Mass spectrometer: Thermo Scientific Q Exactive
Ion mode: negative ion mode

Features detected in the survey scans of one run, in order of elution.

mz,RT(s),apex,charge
136.051,1120,7.8e3,-
74.024,1121,1.1e4,-
159.892,1121,8.0e3,-
96.939,1121,8.5e4,-
194.818,1121,5.7e4,-
154.940,1121,4.2e4,-
126.859,1121,3.6e4,-
140.963,1121,3.3e4,-
94.951,1121,2.8e4,-
74.988,1121,2.2e4,-
120.987,1121,1.7e4,-
140.986,1121,8.1e3,-
254.920,1122,1.3e4,-
108.045,1122,7.6e3,-
96.939,1124,7.9e4,-
197.012,1124,7.5e3,-
194.993,1125,5.6e4,-
155.063,1125,3.9e4,-
141.092,1125,9.4e3,-
163.076,1126,8.7e3,-
101.006,1127,9.2e3,-
137.940,1127,8.3e3,-
300.931,1127,7.6e3,-
352.213,1127,8.5e3,-
96.939,1128,9.5e4,-
309.170,1129,1.1e4,-
315.929,1130,1.3e4,-
120.057,1130,7.8e3,-
97.000,1131,9.3e4,-
194.992,1131,5.8e4,-
126.951,1131,3.7e4,-
141.070,1131,3.3e4,-
78.981,1131,2.9e4,-
95.010,1131,2.8e4,-
74.024,1131,1.8e4,-
191.104,1131,1.4e4,-
201.116,1131,9.4e3,-
132.900,1131,8.5e3,-
156.894,1131,8.1e3,-
143.035,1131,7.5e3,-
